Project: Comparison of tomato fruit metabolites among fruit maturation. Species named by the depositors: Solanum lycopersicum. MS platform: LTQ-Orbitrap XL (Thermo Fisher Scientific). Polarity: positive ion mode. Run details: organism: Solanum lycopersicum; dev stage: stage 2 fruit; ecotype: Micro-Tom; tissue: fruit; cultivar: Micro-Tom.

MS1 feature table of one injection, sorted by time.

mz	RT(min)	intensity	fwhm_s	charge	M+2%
430.332	20.45	8.2e4	11	-	-
388.175	20.45	4.9e4	9	-	-
327.469	20.45	4.4e4	13	-	-
650.812	20.48	8.7e4	11	2	-
828.438	20.48	4.5e4	9	-	-
1300.617	20.52	3.8e5	11	1	23
1118.723	20.52	1.4e5	188	-	-
685.197	20.52	9.4e4	11	1	-
677.268	20.52	7.8e4	7	2	-
672.794	20.52	7.6e4	9	2	-
446.859	20.52	6.8e4	7	3	-
568.239	20.52	6.3e4	11	-	-
661.804	20.52	5.3e4	9	-	-
692.789	20.52	4.5e4	9	-	-
209.117	20.52	4.3e4	13	-	-
549.296	20.54	1.4e5	11	2	-
496.239	20.54	8.0e4	12	-	-
1080.559	20.54	6.6e4	9	1	-
734.352	20.58	2.9e5	9	2	-
626.244	20.58	1.2e5	11	1	-
994.522	20.58	8.7e4	11	1	-
918.506	20.61	2.2e5	9	1	18
609.218	20.61	6.5e4	9	-	-
591.207	20.61	3.8e4	7	-	-
670.416	20.64	3.8e5	8	1	-
457.207	20.64	1.3e5	10	-	-
671.268	20.64	5.7e4	7	-	-
1288.617	20.66	2.5e5	7	1	23
859.421	20.66	8.5e4	6	-	-
859.754	20.66	6.1e4	11	-	-
260.222	20.66	5.6e4	10	-	-
657.789	20.68	3.3e5	27	-	-
644.302	20.68	1.8e5	20	2	-
669.794	20.68	1.1e5	17	-	-
199.154	20.68	8.9e4	10	-	-
667.792	20.68	8.5e4	21	2	-
496.877	20.68	6.5e4	22	-	-
199.151	20.68	5.7e4	12	-	-
862.062	20.68	5.6e4	10	3	-
860.725	20.68	5.2e4	17	-	-
199.148	20.68	5.1e4	7	-	-
578.040	20.68	4.6e4	12	-	-
1279.120	20.71	3.4e5	18	2	-
646.798	20.71	2.8e5	24	2	-
677.783	20.71	2.8e5	25	1	-
327.461	20.71	1.4e5	8	-	-
685.769	20.71	1.2e5	18	2	-
671.290	20.71	1.1e5	24	-	-
289.092	20.71	8.4e4	21	-	-
657.328	20.71	7.8e4	20	-	-
577.772	20.71	7.5e4	15	-	-
457.140	20.71	6.5e4	21	-	-
479.432	20.71	6.1e4	8	-	-
355.160	20.71	6.1e4	21	-	-
664.270	20.71	4.6e4	21	-	-
189.695	20.71	4.5e4	14	-	-
814.548	20.71	4.5e4	11	-	-
814.562	20.71	4.4e4	8	-	-
577.995	20.71	4.2e4	13	-	-
814.423	20.73	2.4e5	13	-	-
946.501	20.73	2.4e5	13	1	-
327.465	20.73	2.1e5	8	-	-
1138.565	20.73	1.9e5	14	1	31
1271.156	20.73	1.4e5	15	2	-
611.287	20.73	1.4e5	460	-	-
818.470	20.73	1.3e5	18	-	-
654.785	20.73	1.1e5	25	2	-
1270.491	20.73	1.1e5	11	-	-
577.925	20.73	1.1e5	8	-	-
1271.040	20.73	1.0e5	11	2	-
814.401	20.73	1.0e5	10	-	-
646.046	20.73	8.7e4	18	-	-
317.903	20.73	8.6e4	13	-	-
295.094	20.73	8.5e4	7	-	-
457.128	20.73	8.4e4	11	-	-
644.281	20.73	8.4e4	9	2	-
474.182	20.73	7.7e4	20	-	-
199.159	20.73	7.6e4	20	-	-
578.093	20.73	7.6e4	10	-	-
317.778	20.73	7.5e4	10	-	-
189.745	20.73	7.3e4	24	-	-
578.072	20.73	7.0e4	10	-	-
644.261	20.73	7.0e4	18	-	-
472.244	20.73	6.9e4	15	-	-
189.730	20.73	6.9e4	26	-	-
198.367	20.73	6.7e4	13	-	-
1276.947	20.73	6.4e4	8	-	-
189.764	20.73	6.1e4	20	-	-
1272.560	20.73	5.9e4	6	-	-
346.955	20.73	5.7e4	17	-	-
456.974	20.73	5.4e4	22	-	-
644.386	20.73	5.3e4	17	-	-
189.703	20.73	4.5e4	24	-	-
189.787	20.73	4.0e4	7	-	-
235.176	20.73	3.9e4	20	-	-
1189.580	20.75	2.0e5	6	2	-
472.342	20.75	1.6e5	8	-	-
431.530	20.75	1.1e5	22	3	-
317.653	20.75	1.1e5	13	-	-
754.426	20.75	1.1e5	13	1	-
